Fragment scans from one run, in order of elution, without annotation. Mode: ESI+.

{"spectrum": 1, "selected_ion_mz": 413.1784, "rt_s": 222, "ions": [[111.0427, 9], [121.0600, 6], [123.0412, 29], [137.0560, 10], [151.0381, 100], [152.0436, 11], [181.0830, 9], [207.0986, 7], [209.0747, 42], [223.0914, 27], [251.0881, 9], [255.1198, 8], [326.0365, 12], [411.2004, 7]]}

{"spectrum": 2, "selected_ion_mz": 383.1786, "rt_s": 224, "ions": [[123.0376, 2], [123.0785, 3], [137.0571, 3], [169.0837, 3], [181.0859, 2], [193.0821, 2], [209.0443, 5], [243.1353, 36], [244.1353, 2], [255.1178, 3], [335.0571, 3], [381.0935, 2], [381.1892, 4], [383.1831, 100]]}

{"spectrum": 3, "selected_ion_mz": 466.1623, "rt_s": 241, "ions": [[106.0276, 4], [146.0228, 4], [167.0563, 2], [210.0754, 100], [211.0786, 11], [225.0652, 76], [226.0683, 11], [242.1014, 3]]}

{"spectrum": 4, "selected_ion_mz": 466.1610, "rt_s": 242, "ions": [[106.0271, 5], [123.0421, 4], [123.0816, 3], [137.0571, 3], [195.0525, 5], [195.0896, 4], [202.0959, 5], [210.0754, 100], [211.0814, 16], [223.0887, 5], [225.0648, 93], [226.0680, 13], [228.1156, 3], [242.0934, 19]]}

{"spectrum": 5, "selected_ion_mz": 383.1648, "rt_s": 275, "ions": [[121.0596, 12], [123.0762, 10], [134.0960, 28], [137.0592, 11], [234.0742, 31], [249.0630, 100], [250.0687, 30], [262.0740, 10], [291.1011, 11], [323.1184, 56], [324.1237, 10], [351.1108, 33], [352.1158, 11], [383.1628, 17]]}

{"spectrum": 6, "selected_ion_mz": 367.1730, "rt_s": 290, "ions": [[123.0412, 7], [137.0585, 3], [177.1288, 4], [179.0698, 4], [181.0829, 3], [209.0752, 5], [237.1098, 6], [298.1077, 5], [312.0868, 6], [325.1407, 3], [326.1016, 98], [327.1013, 8], [341.1267, 100], [342.1298, 17]]}

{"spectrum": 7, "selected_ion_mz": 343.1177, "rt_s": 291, "ions": [[123.0798, 1], [213.0561, 2], [233.0420, 3], [257.0436, 2], [259.0596, 9], [275.0558, 3], [287.0545, 50], [288.0582, 10], [301.0707, 26], [302.0744, 4], [313.0696, 1], [326.0778, 1], [343.1180, 100]]}

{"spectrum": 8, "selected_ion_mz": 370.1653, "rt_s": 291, "ions": [[121.1002, 6], [123.0412, 5], [123.0785, 3], [163.0390, 4], [209.0820, 4], [298.1099, 4], [325.0979, 4], [326.1019, 76], [327.1045, 21], [341.1264, 100], [342.1284, 19], [343.0807, 9], [343.1318, 8], [370.1672, 61]]}

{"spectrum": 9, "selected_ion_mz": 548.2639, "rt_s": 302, "ions": [[97.0616, 4], [111.0777, 3], [123.0396, 5], [189.1596, 4], [280.0620, 13], [281.0661, 8], [282.0753, 3], [298.0686, 7], [470.2334, 100], [471.2344, 25], [472.2410, 6], [488.2436, 12], [489.2481, 4], [530.2555, 6]]}

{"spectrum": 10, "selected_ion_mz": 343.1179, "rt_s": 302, "ions": [[109.0637, 3], [123.0793, 3], [169.0821, 3], [209.0777, 7], [259.0600, 4], [275.0514, 4], [287.0549, 49], [288.0573, 9], [301.0711, 25], [302.0742, 4], [313.1074, 4], [326.0737, 3], [341.1558, 3], [343.1180, 100]]}

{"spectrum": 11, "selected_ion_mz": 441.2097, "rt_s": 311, "ions": [[95.0844, 3], [97.0632, 2], [102.0901, 13], [123.0403, 4], [123.1161, 4], [150.0531, 4], [177.0879, 2], [251.1253, 3], [283.2614, 71], [284.2671, 11], [300.2883, 16], [301.2921, 5], [340.3207, 100], [341.3244, 24]]}

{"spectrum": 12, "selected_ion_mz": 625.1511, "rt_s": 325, "ions": [[123.0399, 5], [137.0564, 4], [181.0815, 4], [195.0999, 4], [197.0791, 4], [209.0785, 4], [237.1103, 4], [323.1463, 4], [393.9655, 3], [540.0098, 9], [558.0177, 3], [622.0297, 57], [623.0330, 14], [625.1523, 100]]}

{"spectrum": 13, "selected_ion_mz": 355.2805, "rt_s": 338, "ions": [[97.0638, 4], [109.0990, 6], [111.0807, 5], [123.0396, 5], [123.0789, 9], [137.0937, 5], [139.0721, 5], [181.0817, 5], [209.0735, 6], [223.0947, 5], [313.0674, 4], [327.0834, 27], [328.0885, 6], [355.2810, 100]]}

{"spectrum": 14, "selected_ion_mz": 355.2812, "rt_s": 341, "ions": [[97.0636, 5], [123.0413, 4], [137.0573, 5], [137.0947, 7], [139.0762, 5], [149.0975, 5], [163.0707, 7], [209.0765, 9], [301.0666, 8], [313.0713, 5], [327.0862, 32], [328.0843, 7], [342.1100, 8], [355.2821, 100]]}

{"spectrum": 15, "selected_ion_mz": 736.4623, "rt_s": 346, "ions": [[121.0622, 11], [123.0385, 15], [123.0795, 27], [193.0831, 19], [195.0976, 17], [209.0778, 30], [237.1077, 10], [255.1210, 19], [271.1193, 13], [297.1328, 10], [306.2797, 24], [329.1570, 13], [589.3980, 21], [736.4641, 100]]}

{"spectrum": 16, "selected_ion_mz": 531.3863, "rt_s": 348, "ions": [[123.0403, 4], [123.0808, 4], [137.0565, 3], [169.0848, 2], [179.0632, 3], [181.0817, 2], [195.1014, 3], [197.0760, 2], [211.0927, 3], [223.0928, 2], [255.1188, 4], [267.1214, 3], [325.1613, 2], [531.3870, 100]]}

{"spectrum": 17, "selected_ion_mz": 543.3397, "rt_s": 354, "ions": [[123.0381, 17], [137.0549, 6], [181.0835, 11], [195.0982, 7], [209.0792, 10], [223.0931, 6], [255.1175, 6], [267.1193, 10], [295.1507, 5], [351.1805, 6], [355.1695, 5], [407.2409, 100], [408.2437, 21], [543.3388, 28]]}

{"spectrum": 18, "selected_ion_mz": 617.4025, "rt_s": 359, "ions": [[123.0410, 20], [137.0551, 17], [181.0838, 14], [209.0783, 21], [255.1215, 13], [313.1621, 17], [327.1245, 21], [329.1546, 12], [551.1336, 12], [557.3845, 38], [571.1657, 15], [597.1417, 54], [598.1468, 19], [617.4057, 100]]}

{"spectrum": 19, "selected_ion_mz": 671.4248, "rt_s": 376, "ions": [[123.0402, 2], [137.0555, 2], [151.0726, 2], [181.0831, 2], [195.0988, 2], [255.1217, 2], [279.1535, 2], [360.2147, 49], [361.2180, 10], [407.2401, 48], [408.2452, 11], [615.3647, 6], [669.4150, 2], [671.4241, 100]]}

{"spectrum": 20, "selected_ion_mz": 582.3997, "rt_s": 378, "ions": [[169.0488, 24], [202.1217, 18], [204.1375, 28], [230.1169, 89], [231.1201, 13], [232.1324, 100], [233.1344, 15], [248.1270, 24], [258.1118, 18], [260.1276, 13], [276.1223, 84], [294.1335, 33], [304.1173, 43], [322.1283, 52]]}

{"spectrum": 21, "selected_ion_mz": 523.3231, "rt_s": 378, "ions": [[123.0421, 5], [123.0796, 3], [139.0738, 3], [163.0734, 2], [179.1043, 2], [193.0848, 3], [209.0777, 4], [221.1173, 3], [323.1453, 2], [335.1859, 4], [465.2476, 13], [467.2665, 7], [521.3092, 100], [523.3248, 84]]}

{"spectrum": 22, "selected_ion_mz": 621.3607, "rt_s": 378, "ions": [[123.0403, 34], [123.0761, 23], [177.0887, 22], [193.0827, 17], [207.0981, 21], [209.0803, 22], [237.1104, 20], [279.1162, 16], [321.1283, 16], [413.9764, 19], [477.9871, 28], [540.0070, 53], [619.4429, 100], [621.3642, 94]]}

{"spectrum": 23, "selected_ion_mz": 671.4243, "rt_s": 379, "ions": [[123.0397, 26], [181.0826, 17], [237.1064, 15], [255.1215, 13], [271.0577, 29], [329.1600, 15], [360.2139, 49], [361.2161, 21], [376.1927, 16], [407.2398, 64], [408.2447, 20], [449.2673, 15], [450.2686, 25], [671.4249, 100]]}

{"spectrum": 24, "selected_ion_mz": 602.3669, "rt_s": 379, "ions": [[123.0400, 1], [329.1562, 1], [353.1727, 1], [428.2400, 2], [472.2336, 1], [473.2335, 1], [490.2436, 1], [502.3180, 1], [528.2921, 1], [546.3047, 11], [547.3085, 3], [548.3176, 4], [549.3240, 1], [602.3671, 100]]}

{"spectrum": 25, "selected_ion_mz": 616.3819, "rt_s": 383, "ions": [[123.0411, 1], [137.0563, 1], [181.0821, 1], [195.0978, 1], [246.1466, 1], [329.1556, 1], [345.1711, 1], [486.2448, 1], [560.3192, 9], [561.3214, 3], [562.3341, 5], [563.3348, 1], [597.1379, 1], [616.3825, 100]]}

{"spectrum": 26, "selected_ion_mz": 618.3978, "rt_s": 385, "ions": [[105.0328, 3], [123.0397, 9], [137.0565, 5], [209.0800, 4], [267.1041, 4], [313.1251, 3], [329.1561, 5], [369.1754, 4], [540.0092, 4], [560.3143, 6], [561.3252, 3], [562.3321, 8], [616.3807, 74], [618.3992, 100]]}

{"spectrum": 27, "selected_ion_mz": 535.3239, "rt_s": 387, "ions": [[123.0401, 13], [137.0554, 6], [181.0815, 8], [195.0963, 9], [197.0780, 7], [223.0951, 6], [237.1058, 7], [253.1031, 8], [255.1191, 11], [295.1523, 6], [532.3950, 8], [533.3464, 8], [533.3835, 8], [535.3243, 100]]}

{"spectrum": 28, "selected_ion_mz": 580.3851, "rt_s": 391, "ions": [[202.1226, 6], [228.1011, 6], [246.1123, 6], [302.1748, 20], [330.1700, 13], [348.1793, 12], [362.2314, 12], [376.2492, 6], [404.2434, 26], [405.2464, 7], [478.3163, 19], [479.3193, 6], [524.3218, 7], [580.3854, 100]]}

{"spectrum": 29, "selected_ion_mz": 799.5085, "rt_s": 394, "ions": [[123.0402, 3], [137.0548, 3], [151.0730, 2], [181.0835, 3], [279.1553, 16], [280.1598, 3], [360.2163, 2], [407.2387, 9], [488.2970, 6], [578.3492, 3], [663.4089, 18], [664.4137, 7], [797.4946, 5], [799.5079, 100]]}

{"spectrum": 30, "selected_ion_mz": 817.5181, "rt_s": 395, "ions": [[123.0393, 10], [137.0572, 7], [181.0822, 6], [193.0806, 5], [197.0770, 5], [209.0781, 8], [237.1104, 6], [255.1197, 7], [267.1194, 7], [387.1937, 4], [761.4592, 4], [814.5332, 4], [815.4938, 4], [817.5160, 100]]}

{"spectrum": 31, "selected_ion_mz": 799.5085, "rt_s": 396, "ions": [[123.0402, 2], [151.0712, 4], [219.1221, 4], [266.1491, 2], [279.1562, 3], [360.2132, 2], [407.2403, 41], [408.2428, 10], [488.2975, 32], [489.3026, 9], [490.3030, 2], [663.4056, 12], [664.4075, 4], [799.5085, 100]]}

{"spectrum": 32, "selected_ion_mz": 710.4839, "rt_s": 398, "ions": [[284.1280, 85], [286.1429, 44], [302.1378, 68], [312.1219, 25], [314.1379, 23], [330.1332, 100], [331.1355, 20], [348.1440, 67], [358.1292, 28], [358.2003, 21], [376.1393, 88], [386.1955, 41], [394.1498, 24], [404.2071, 26]]}

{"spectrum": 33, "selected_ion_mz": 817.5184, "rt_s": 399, "ions": [[123.0409, 2], [137.0562, 2], [195.1003, 1], [197.0771, 1], [209.0801, 1], [237.1093, 1], [255.1222, 1], [309.1663, 1], [311.1499, 1], [645.4102, 2], [732.4645, 3], [761.4587, 2], [762.4561, 1], [817.5192, 100]]}

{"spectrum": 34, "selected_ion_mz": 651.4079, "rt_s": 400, "ions": [[223.0953, 1], [279.1557, 3], [521.2682, 1], [593.3313, 4], [594.3370, 2], [595.3438, 6], [596.3481, 2], [649.3932, 40], [651.4078, 100]]}

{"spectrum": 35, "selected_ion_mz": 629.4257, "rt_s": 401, "ions": [[123.0397, 23], [161.0583, 26], [175.0732, 30], [197.0773, 17], [203.0696, 73], [221.0799, 42], [249.0738, 22], [249.1482, 33], [277.1430, 100], [278.1477, 25], [295.1526, 16], [305.1363, 45], [351.2158, 21], [379.2104, 37]]}

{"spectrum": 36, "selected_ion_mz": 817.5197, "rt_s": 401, "ions": [[123.0400, 6], [137.0573, 5], [181.0821, 3], [195.0996, 4], [209.0782, 5], [253.1074, 3], [255.1213, 5], [279.1559, 3], [311.1437, 3], [441.2043, 3], [761.4489, 4], [814.5254, 6], [815.5248, 5], [817.5180, 100]]}

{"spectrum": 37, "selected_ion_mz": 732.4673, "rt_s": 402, "ions": [[123.0406, 9], [137.0551, 5], [181.0822, 5], [193.0834, 4], [197.0764, 6], [209.0766, 5], [223.0905, 4], [237.1085, 5], [255.1198, 8], [369.1815, 4], [387.1954, 4], [676.4042, 5], [730.4523, 35], [732.4664, 100]]}

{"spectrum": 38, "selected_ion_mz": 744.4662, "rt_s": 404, "ions": [[123.0393, 1], [197.0788, 1], [209.0769, 1], [237.1070, 1], [255.1196, 1], [390.1529, 1], [614.3337, 1], [616.3447, 1], [632.3397, 1], [688.4028, 6], [689.4048, 2], [690.4202, 5], [691.4214, 2], [744.4667, 100]]}

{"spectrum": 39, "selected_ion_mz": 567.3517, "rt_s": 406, "ions": [[159.0774, 21], [181.0820, 20], [187.0735, 35], [205.0848, 25], [209.0764, 28], [215.0698, 90], [233.0794, 53], [243.0648, 37], [261.0756, 39], [261.1462, 45], [267.1189, 19], [289.1422, 100], [317.1367, 51], [363.2142, 26]]}

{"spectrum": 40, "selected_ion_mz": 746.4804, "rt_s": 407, "ions": [[123.0403, 9], [137.0549, 10], [179.1035, 4], [181.0828, 5], [197.0764, 8], [209.0782, 6], [253.1034, 7], [255.1174, 7], [329.1572, 6], [663.4059, 13], [664.4086, 5], [685.4801, 5], [744.4655, 100], [746.4776, 51]]}

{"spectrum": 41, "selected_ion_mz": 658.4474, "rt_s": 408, "ions": [[123.0396, 100], [137.0560, 51], [181.0809, 37], [183.0633, 33], [195.0977, 46], [197.0787, 37], [209.0781, 67], [223.0918, 36], [237.1101, 44], [255.1159, 37], [289.1415, 52], [329.1561, 35], [341.1559, 33], [607.3447, 64]]}

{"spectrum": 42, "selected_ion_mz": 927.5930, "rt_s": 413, "ions": [[91.0381, 2], [151.0730, 5], [219.1205, 6], [266.1474, 4], [279.1553, 7], [347.2086, 4], [360.2134, 2], [407.2416, 17], [408.2445, 4], [616.3828, 15], [617.3833, 7], [663.4084, 6], [664.4109, 2], [927.5914, 100]]}

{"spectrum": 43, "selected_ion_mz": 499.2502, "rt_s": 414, "ions": [[123.0405, 92], [137.0557, 59], [179.0675, 34], [181.0825, 100], [193.0815, 34], [195.0978, 40], [209.0782, 44], [223.0904, 37], [237.1084, 77], [251.1243, 53], [253.1041, 48], [255.1194, 53], [293.1329, 35], [295.1504, 38]]}

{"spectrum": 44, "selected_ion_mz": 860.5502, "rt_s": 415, "ions": [[123.0400, 1], [804.4865, 3], [805.4883, 1], [858.5334, 10], [860.5499, 100]]}

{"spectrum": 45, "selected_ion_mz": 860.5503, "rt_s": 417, "ions": [[802.4738, 1], [804.4855, 3], [805.4885, 1], [858.5344, 15], [860.5496, 100]]}

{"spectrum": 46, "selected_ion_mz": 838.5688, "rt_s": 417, "ions": [[338.1385, 26], [356.1480, 35], [374.1575, 22], [384.1425, 60], [402.1541, 100], [403.1561, 22], [420.1656, 30], [430.1488, 21], [440.2052, 19], [448.1599, 44], [449.1635, 15], [458.2169, 54], [504.2221, 23], [514.2798, 37]]}

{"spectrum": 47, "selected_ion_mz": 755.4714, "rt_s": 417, "ions": [[137.0562, 3], [181.0842, 4], [195.0976, 4], [197.0789, 3], [209.0761, 3], [301.0696, 4], [319.0800, 6], [323.1471, 3], [357.1291, 3], [375.1461, 4], [431.2046, 4], [699.4093, 4], [753.4545, 6], [755.4717, 100]]}

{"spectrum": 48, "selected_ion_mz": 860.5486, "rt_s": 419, "ions": [[802.4706, 3], [804.4905, 3], [805.4899, 2], [858.5338, 68], [860.5491, 100]]}

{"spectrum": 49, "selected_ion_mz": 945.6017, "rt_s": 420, "ions": [[123.0417, 3], [137.0566, 2], [181.0838, 2], [195.0985, 3], [197.0767, 3], [209.0778, 3], [237.1090, 2], [267.1194, 3], [407.2401, 3], [889.5417, 2], [941.6093, 5], [942.6111, 6], [943.6083, 3], [945.6019, 100]]}

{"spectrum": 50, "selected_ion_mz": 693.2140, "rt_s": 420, "ions": [[123.0393, 1], [179.0676, 1], [197.0763, 1], [223.0908, 1], [251.0887, 1], [255.1197, 1], [325.1558, 1], [329.1562, 1], [625.1488, 1], [663.1969, 1], [690.1998, 4], [691.1977, 21], [691.4369, 2], [693.2139, 100]]}

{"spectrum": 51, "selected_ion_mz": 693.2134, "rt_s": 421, "ions": [[123.0399, 1], [197.0774, 1], [251.0875, 1], [625.1478, 1], [663.1993, 1], [690.2002, 3], [691.1987, 18], [691.4388, 2], [693.2138, 100]]}

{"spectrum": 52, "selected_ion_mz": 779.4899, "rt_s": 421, "ions": [[721.4139, 5], [722.4157, 3], [723.4243, 3], [777.4755, 100], [779.4894, 84]]}

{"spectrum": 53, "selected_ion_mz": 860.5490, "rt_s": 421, "ions": [[123.0401, 3], [137.0578, 2], [181.0821, 2], [195.0983, 2], [197.0772, 2], [209.0769, 2], [269.1372, 2], [279.1530, 2], [311.1465, 2], [459.2238, 2], [483.2548, 2], [804.4890, 2], [858.5364, 13], [860.5477, 100]]}

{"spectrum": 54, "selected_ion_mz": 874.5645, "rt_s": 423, "ions": [[816.4909, 3], [818.5012, 3], [872.5503, 90], [874.5638, 100]]}

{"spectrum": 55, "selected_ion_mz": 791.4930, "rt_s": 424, "ions": [[279.1555, 1], [661.3548, 1], [735.4276, 5], [736.4319, 2], [791.4921, 100]]}

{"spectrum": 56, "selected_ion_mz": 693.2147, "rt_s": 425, "ions": [[123.0402, 1], [181.0825, 1], [251.0904, 1], [329.1552, 1], [663.1970, 1], [690.1973, 2], [691.1992, 11], [691.4427, 1], [693.2144, 100]]}

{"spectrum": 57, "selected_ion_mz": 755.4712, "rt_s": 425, "ions": [[123.0401, 2], [137.0557, 1], [181.0818, 1], [209.0803, 1], [223.0907, 1], [237.1097, 1], [255.1201, 1], [311.1483, 1], [331.1574, 1], [369.1891, 1], [699.4062, 4], [700.4109, 1], [753.4560, 2], [755.4711, 100]]}

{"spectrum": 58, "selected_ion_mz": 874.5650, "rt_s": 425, "ions": [[123.0403, 5], [137.0559, 5], [181.0839, 3], [197.0781, 3], [237.1102, 2], [255.1141, 2], [311.1412, 2], [427.1905, 2], [443.2188, 2], [791.4896, 6], [792.4933, 2], [818.4986, 4], [872.5497, 96], [874.5637, 100]]}

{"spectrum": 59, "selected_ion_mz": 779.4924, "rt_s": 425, "ions": [[123.0404, 7], [137.0551, 5], [177.0883, 4], [195.0981, 4], [197.0802, 3], [209.0775, 6], [267.1155, 4], [269.1346, 4], [279.1537, 3], [385.1805, 3], [723.4293, 4], [776.5246, 8], [777.4764, 33], [779.4919, 100]]}

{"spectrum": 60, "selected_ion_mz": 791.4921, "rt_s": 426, "ions": [[661.3547, 1], [679.3642, 1], [735.4286, 5], [736.4308, 2], [791.4921, 100]]}

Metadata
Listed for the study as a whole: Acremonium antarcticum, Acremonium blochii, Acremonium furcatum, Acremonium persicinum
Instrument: impact HD
Preparation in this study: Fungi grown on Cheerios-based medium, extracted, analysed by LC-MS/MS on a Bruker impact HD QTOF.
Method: LC-MS/MS, Bruker impact HD
Medium: Cheerios-based medium
Study: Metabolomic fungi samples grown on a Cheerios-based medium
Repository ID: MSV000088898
